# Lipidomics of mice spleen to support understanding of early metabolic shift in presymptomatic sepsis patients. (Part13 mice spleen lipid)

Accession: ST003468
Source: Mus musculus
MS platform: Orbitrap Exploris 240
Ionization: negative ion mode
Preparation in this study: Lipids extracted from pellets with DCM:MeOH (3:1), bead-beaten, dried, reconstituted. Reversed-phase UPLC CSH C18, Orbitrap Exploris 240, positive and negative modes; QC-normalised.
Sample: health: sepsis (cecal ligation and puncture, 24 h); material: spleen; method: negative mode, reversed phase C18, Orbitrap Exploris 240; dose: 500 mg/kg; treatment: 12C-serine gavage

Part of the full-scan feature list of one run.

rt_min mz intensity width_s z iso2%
10.52 829.535 1.2e5 13 - -
10.52 1110.176 1.1e5 8 - -
10.52 1402.407 1.1e5 5 - -
10.52 1104.034 9.8e4 7 - -
10.53 1166.121 7.8e5 12 - -
10.53 240.059 6.5e5 10 1 -
10.53 225.025 4.7e5 8 - -
10.53 1174.150 3.4e5 11 1 -
10.53 1050.251 2.3e5 10 - -
10.53 1102.117 2.0e5 14 1 -
10.53 1145.083 2.0e5 18 - -
10.53 1112.150 1.9e5 14 - -
10.53 928.514 1.9e5 12 - -
10.53 1102.210 1.9e5 12 - -
10.53 1184.125 1.6e5 13 - -
10.53 981.465 1.4e5 14 1 -
10.53 1155.132 1.3e5 13 1 -
10.53 1027.442 1.3e5 7 - -
10.53 892.484 1.1e5 12 - -
10.53 1086.251 1.1e5 13 - -
10.54 1120.136 6.6e5 14 1 -
10.54 224.027 4.7e5 9 - -
10.54 1177.150 2.4e5 9 - -
10.54 1094.441 2.4e5 12 - -
10.54 1069.218 2.1e5 14 - -
10.54 826.496 2.1e5 9 - -
10.54 1071.143 1.7e5 4 1 -
10.54 1182.127 1.2e5 14 - -
10.54 1061.231 1.2e5 12 - -
10.54 1022.446 1.1e5 10 - -
10.54 830.543 1.1e5 5 - -
10.54 1038.228 9.6e4 5 - -
10.55 1139.236 2.9e5 14 1 -
10.55 954.457 1.8e5 12 1 -
10.55 1100.458 1.7e5 10 - -
10.55 1123.176 1.6e5 10 - -
10.55 770.550 1.6e5 12 - -
10.55 918.487 1.5e5 12 - -
10.55 1070.145 1.4e5 11 - -
10.55 1165.201 1.0e5 7 - -
10.56 1146.199 2.4e5 13 - -
10.56 1152.127 1.6e5 16 - -
10.56 1146.084 1.5e5 21 - -
10.56 881.523 1.4e5 10 - -
10.56 810.526 1.4e5 14 - -
10.56 1162.430 1.3e5 12 - -
10.56 1112.098 1.3e5 16 - -
10.56 929.517 1.1e5 3 - -
10.56 1115.061 9.9e4 14 - -
10.57 1130.179 1.7e5 5 - -
10.57 1080.174 1.6e5 11 - -
10.57 1079.171 1.1e5 7 - -
10.58 1144.083 3.4e5 18 - -
10.59 595.101 3.3e5 8 1 40
10.59 1143.084 2.8e5 19 - -
10.59 922.512 1.2e5 9 - -
10.59 774.543 1.1e5 8 1 -
10.59 872.496 1.0e5 7 - -
10.59 1028.145 1.0e5 3 - -
10.60 1111.106 4.0e5 18 - -
10.60 1129.107 2.1e5 12 - -
10.60 1131.116 1.9e5 18 - -
10.60 977.154 9.4e4 9 - -
10.61 840.612 2.3e5 13 1 -
10.61 750.544 1.1e5 13 - -
10.61 953.123 9.8e4 7 - -
10.62 861.545 1.1e5 10 1 -
10.64 1130.112 1.8e5 19 - -
10.65 1128.111 1.3e5 6 - -
10.66 860.540 2.0e5 11 - -
10.67 893.155 2.3e5 12 - -
10.67 895.154 1.8e5 12 - -
10.68 875.145 1.0e5 13 1 70
10.69 966.196 2.3e5 13 - -
10.70 965.195 2.1e5 13 - -
10.70 894.156 2.0e5 11 - -
10.71 896.154 1.0e5 11 1 -
10.72 1138.064 1.6e5 8 1 -
10.72 584.526 1.5e5 10 1 -
10.72 1147.086 1.1e5 15 1 -
10.72 352.853 1.1e5 3 - -
10.88 832.567 1.6e5 13 1 14
10.88 866.627 1.5e5 14 1 19
10.88 818.592 1.3e5 20 - -
10.89 977.152 1.0e5 9 1 75
10.89 894.538 9.7e4 13 1 -
10.91 765.584 7.3e5 14 1 -
10.91 744.139 1.3e5 11 - -
10.92 778.338 1.8e5 9 - -
10.92 940.484 1.5e5 11 - -
10.92 776.341 1.4e5 11 1 -
10.94 873.500 1.3e5 10 1 -
10.96 810.527 4.2e5 11 1 14
10.96 299.002 3.0e5 156 - -
10.96 743.139 1.8e5 10 - -
10.96 225.897 1.5e5 45 - -
10.96 878.514 1.3e5 11 1 -
10.96 745.137 1.0e5 11 - -
10.97 221.842 5.6e5 152 - -
10.97 221.025 4.6e5 47 1 -
10.97 872.497 2.6e5 11 - -
10.97 207.976 1.2e5 67 - -
10.97 800.497 1.0e5 11 1 -
10.98 856.606 5.4e5 12 1 -
10.98 504.135 2.0e5 31 1 -
10.98 252.997 1.2e5 43 - -
10.98 271.921 1.2e5 33 - -
10.99 493.242 3.9e5 29 - -
10.99 502.138 3.1e5 29 - -
10.99 492.109 2.4e5 27 - -
10.99 953.122 1.6e5 12 1 90
11.00 818.531 3.7e5 12 1 16
11.00 1071.167 2.0e5 11 1 103
11.01 494.106 2.3e5 28 - -
11.01 904.503 1.4e5 13 - -
11.01 308.908 1.4e5 143 - -
11.01 769.558 1.3e5 15 - -
11.02 217.866 2.4e5 151 - -
11.02 842.528 1.9e5 12 - -
11.02 948.488 1.4e5 13 - -
11.02 494.245 1.1e5 37 - -
11.02 503.140 9.6e4 23 - -
11.04 215.868 3.6e5 147 - -
11.04 229.920 2.4e5 149 - -
11.04 239.949 2.1e5 25 - -
11.04 512.166 1.6e5 21 1 34
11.04 231.918 1.5e5 151 - -
11.04 716.327 1.2e5 9 1 77
11.05 880.501 2.4e5 11 1 15
11.05 886.518 1.3e5 11 - -
11.05 753.553 1.1e5 11 - -
11.05 313.968 9.5e4 149 - -
11.07 910.518 9.7e4 11 1 -
11.08 988.540 9.3e4 14 - -
11.09 843.532 1.1e5 11 - -
11.10 261.892 2.6e5 153 - -
11.10 858.582 2.5e5 13 1 14
11.10 1140.155 1.1e5 25 - -
11.11 920.554 1.5e5 14 - -
11.12 780.564 1.2e5 15 1 43
11.13 1141.154 1.1e5 24 1 -
11.16 664.309 1.5e5 10 1 -
11.16 1139.154 1.2e5 26 - -
11.17 1025.161 4.3e5 20 1 89
11.21 1198.030 1.0e5 10 1 67
11.25 776.557 5.8e5 27 1 -
11.26 882.622 1.0e5 21 - -
11.40 986.048 5.8e5 11 1 -
11.40 978.018 1.8e5 10 1 -
11.40 992.042 1.3e5 10 1 -
11.42 988.046 7.2e5 11 1 54
11.42 977.152 4.8e5 10 1 68
11.42 743.139 4.8e5 10 1 51
11.42 996.077 3.4e5 11 1 101
11.42 976.019 1.1e5 10 - -
11.42 1006.105 9.5e4 9 1 55
11.42 949.158 9.3e4 11 1 79
11.42 1010.129 9.3e4 11 1 90
11.44 991.044 2.1e5 11 - -
11.44 980.016 1.3e5 10 - -
11.45 977.020 1.1e5 9 - -
11.54 840.611 3.0e5 13 1 17
11.54 816.612 1.8e5 17 - -
11.55 752.559 3.1e5 13 1 13
11.76 792.554 5.1e5 11 1 -
11.76 242.898 1.1e5 95 - -
11.79 778.574 1.9e5 15 - -
11.80 1029.157 9.4e4 18 - -
11.82 836.543 1.1e5 11 - -
11.83 207.837 5.3e5 151 - -
11.84 205.840 4.8e5 152 - -
11.86 1028.159 1.7e5 20 - -
11.90 882.622 2.6e5 13 - -
11.94 818.531 6.2e5 11 - -
11.94 948.488 2.0e5 13 1 22
11.94 886.518 1.9e5 13 1 -
11.94 219.892 1.5e5 114 - -
11.94 883.625 1.4e5 14 - -
11.95 880.501 3.4e5 12 1 17
11.95 223.840 1.2e5 143 - -
11.95 416.074 1.0e5 108 - -
11.96 808.502 1.0e5 12 - -
11.97 819.534 2.8e5 12 - -
12.00 255.822 2.4e5 152 - -
12.03 259.816 1.0e5 152 - -
12.04 803.628 6.2e5 13 1 15
12.04 702.307 9.4e4 11 1 36
12.05 829.643 2.7e5 13 1 14
12.05 204.974 1.2e5 151 - -
12.06 1031.190 1.2e5 11 - -
12.08 1028.189 2.3e5 9 - -
12.08 965.194 1.8e5 15 - -
12.08 702.544 1.1e5 16 1 -
12.08 700.309 9.4e4 11 1 -
12.08 844.547 9.2e4 11 1 -
12.09 1011.200 5.1e5 11 1 89
12.09 1001.171 1.4e5 10 1 110
12.09 1130.169 9.5e4 10 1 -
12.10 1079.188 3.5e5 11 1 76
12.10 780.554 2.3e5 11 1 -
12.10 1127.169 1.6e5 11 1 96
12.10 1101.090 1.6e5 11 - -
12.12 893.154 1.2e5 13 1 79
12.12 305.936 1.1e5 149 - -
12.12 1136.065 9.8e4 13 1 -
12.13 726.544 1.8e5 26 1 -
12.13 1029.194 1.8e5 11 1 -
12.13 966.195 1.5e5 17 1 -
12.13 1092.058 1.2e5 11 1 59
12.14 1100.089 1.6e5 12 - -
12.14 1138.064 1.4e5 12 1 -
12.15 1102.087 2.1e5 11 1 -
12.15 936.549 1.1e5 11 1 -
12.17 874.578 1.6e5 13 1 -
12.20 221.889 1.4e5 151 - -
12.23 1025.162 3.7e5 13 1 92
12.28 220.814 9.7e4 115 - -
12.29 303.939 1.6e5 128 - -
12.49 1053.604 1.2e5 12 1 -
12.50 726.544 4.4e5 12 1 19
12.51 1039.093 1.7e5 13 - -
12.51 991.632 9.5e4 14 - -
12.52 845.630 1.1e5 12 1 -
12.53 752.559 6.6e5 13 1 15
12.53 1066.187 1.2e5 10 - -
12.53 1096.106 9.8e4 10 - -
12.54 833.610 5.6e5 28 - -
12.54 923.646 2.9e5 14 1 -
12.54 1034.097 2.3e5 13 1 -
12.54 985.617 1.6e5 12 1 -
12.54 1040.228 1.4e5 10 1 -
12.54 1040.091 1.1e5 12 - -
12.56 1054.156 6.6e5 11 1 -
12.56 1141.145 1.1e5 12 1 69
12.57 1056.154 7.6e5 10 1 38
12.57 341.049 2.6e5 154 - -
12.57 1025.161 2.5e5 11 1 103
12.57 900.594 1.6e5 25 - -
12.57 1064.188 1.6e5 10 1 -
12.57 1007.235 1.2e5 10 1 -
12.58 1036.095 3.5e5 13 1 -
12.58 1039.229 3.0e5 10 - -
12.58 829.643 1.4e5 14 1 -
12.59 1139.153 1.2e5 11 1 -
12.59 1162.053 1.0e5 12 1 57
12.61 834.613 1.7e5 27 - -
12.68 1062.066 1.1e5 9 1 56
12.69 778.574 1.4e5 14 1 -
12.74 1084.168 2.8e5 11 - -
12.74 1095.055 1.5e5 11 - -
12.75 1024.177 1.2e5 11 - -
12.76 1104.085 3.0e5 12 1 -
12.76 1090.060 2.9e5 12 1 -
12.77 440.889 2.3e5 168 - -
12.77 895.154 1.6e5 11 - -
12.78 1003.170 7.4e5 11 1 45
12.78 304.914 6.9e5 251 - -
12.78 1001.171 6.0e5 10 1 -
12.78 1028.191 4.2e5 11 1 81
12.78 894.156 1.6e5 14 - -
12.78 1085.168 1.4e5 11 1 -
12.80 1100.089 5.7e5 11 1 102
12.80 1093.058 3.2e5 12 1 -
12.80 969.192 3.0e5 11 - -
12.80 924.528 1.6e5 12 1 27
12.80 502.859 1.1e5 162 - -
12.80 992.515 9.7e4 13 1 -
12.81 862.557 2.7e5 13 1 -
12.81 570.846 1.2e5 68 - -
12.82 434.872 1.1e5 153 - -
12.83 893.155 1.7e5 14 - -
12.84 257.819 2.3e5 153 - -
12.84 297.869 1.3e5 151 - -
12.84 218.817 1.0e5 26 - -
12.86 209.834 1.9e5 149 - -
12.92 600.513 1.0e5 12 1 37
12.93 610.541 2.7e5 11 - -
12.96 611.545 1.1e5 13 1 -
13.01 321.904 1.0e5 155 - -
13.05 1028.192 7.7e5 7 1 102
13.05 1100.089 7.3e5 7 1 -
13.05 1092.058 5.2e5 7 1 63
13.05 1110.118 2.9e5 8 1 90
13.05 1055.093 1.0e5 5 1 -
13.06 1003.170 7.2e5 7 1 45
13.06 1001.171 6.4e5 7 1 -
13.06 1090.060 3.5e5 7 1 -
13.06 1015.197 1.3e5 7 1 -
13.06 1057.092 1.3e5 7 1 47
13.06 728.559 1.3e5 9 - -
13.06 299.866 1.3e5 150 - -
13.06 1150.020 1.0e5 4 1 -
13.06 418.071 9.8e4 26 - -
13.06 1024.178 9.5e4 9 - -
13.07 718.539 2.0e5 7 1 -
13.07 1088.155 1.6e5 8 - -
13.07 1160.053 1.5e5 6 1 -
13.07 859.625 1.4e5 11 - -
13.07 804.106 1.3e5 6 1 52
13.07 421.226 1.2e5 10 - -
13.07 220.814 1.1e5 28 - -
13.08 877.143 6.3e5 7 1 30
13.09 1090.157 1.3e5 8 1 40
13.09 365.884 9.4e4 157 - -
13.10 263.889 1.7e5 152 - -
13.10 294.885 1.1e5 153 - -
13.12 752.340 5.5e5 5 1 103
13.12 681.512 2.1e5 5 1 -
13.12 756.336 1.9e5 5 1 -
13.12 1232.198 1.9e5 5 - -
13.12 749.499 1.4e5 4 1 -
13.12 764.559 1.2e5 7 1 -
13.12 606.195 9.6e4 5 - -
13.13 1118.209 2.4e5 4 - -
13.13 762.369 1.6e5 5 1 58
13.13 607.328 1.2e5 7 1 -
13.13 937.110 1.2e5 4 - -
13.14 491.359 1.4e5 7 1 -
13.14 918.187 1.2e5 3 - -
13.14 938.109 1.2e5 3 - -
13.14 917.185 1.1e5 3 - -
13.14 928.079 9.3e4 3 - -
13.15 776.559 4.7e5 5 - -
13.15 1292.168 1.1e5 4 - -
13.15 326.188 9.3e4 11 - -
13.16 377.273 1.2e5 8 - -
13.17 1194.156 4.3e5 7 - -
13.17 339.199 3.5e5 14 - -
13.17 1202.129 2.7e5 8 - -
13.18 1203.132 5.5e5 6 1 51
13.18 201.071 3.7e5 4 - -
13.18 858.621 3.6e5 5 - -
13.18 1213.252 3.2e5 4 - -
13.18 1241.138 3.2e5 6 1 -
13.18 790.596 2.9e5 5 - -
13.18 953.122 2.5e5 6 1 -
13.18 1211.262 2.4e5 5 1 -
13.18 227.495 2.3e5 6 - -
13.18 1124.267 2.1e5 3 - -
13.19 1216.102 6.5e5 5 1 66
13.19 389.094 5.6e5 3 - -
13.19 203.074 4.9e5 5 - -
13.19 826.641 3.7e5 4 1 -
13.19 1238.141 3.6e5 6 1 -
13.19 1215.106 2.8e5 5 - -
13.19 1221.216 2.4e5 5 - -
13.19 1145.158 2.4e5 5 - -
13.19 1250.169 1.8e5 6 - -
13.20 752.559 7.2e5 4 1 -
13.20 1030.159 6.9e5 3 - -
13.20 1062.138 3.9e5 8 - -
13.20 884.637 3.7e5 6 1 -
13.20 1195.152 3.3e5 5 - -
13.20 288.936 3.0e5 173 - -
13.20 1143.232 2.7e5 5 - -
13.20 1219.217 2.3e5 5 - -
13.20 923.149 2.2e5 5 - -
13.21 1063.136 4.7e5 6 - -
13.21 1119.198 4.2e5 5 - -
13.21 880.528 4.0e5 4 - -
13.21 1231.202 3.6e5 5 - -
13.21 942.498 3.3e5 6 - -
13.21 1065.136 2.9e5 7 - -
13.22 874.512 3.9e5 5 - -
13.22 636.556 3.4e5 3 - -
13.22 1202.195 2.5e5 5 - -
13.22 1034.182 2.1e5 2 - -
13.23 1084.183 2.7e5 3 - -
13.23 1087.215 2.6e5 2 - -
13.23 1110.116 1.6e5 3 1 -
13.24 991.204 3.3e5 3 1 80
13.24 256.955 2.5e5 19 - -
13.24 368.889 1.1e5 8 - -
13.26 662.573 5.5e5 4 1 -
13.26 1381.856 4.4e5 4 1 35
13.26 764.559 3.7e5 5 1 -
13.26 652.544 2.6e5 4 1 43
13.26 1201.117 2.1e5 3 - -
13.26 679.563 2.0e5 3 - -
13.27 843.661 5.5e5 5 1 -
13.27 493.242 4.1e5 16 1 -
13.27 1088.131 3.9e5 6 - -
13.27 846.562 1.8e5 5 1 -
13.27 911.650 1.4e5 5 1 -
13.28 1085.126 6.6e5 5 - -
13.28 502.137 2.6e5 16 - -
13.28 1222.186 1.6e5 5 - -
13.28 512.166 1.6e5 14 - -
13.28 1224.179 1.2e5 6 1 -
13.29 817.644 5.3e5 5 1 15
13.29 1161.217 5.1e5 4 1 -
13.29 794.570 4.1e5 4 1 -
13.29 820.584 4.0e5 5 1 -
13.29 1355.840 1.6e5 3 1 -
13.29 257.819 1.3e5 18 - -
13.29 1186.130 1.1e5 5 - -
13.29 496.102 9.6e4 5 - -
13.30 1031.192 5.2e5 3 - -
13.30 949.164 2.2e5 5 1 79
13.30 1294.165 1.6e5 14 1 -
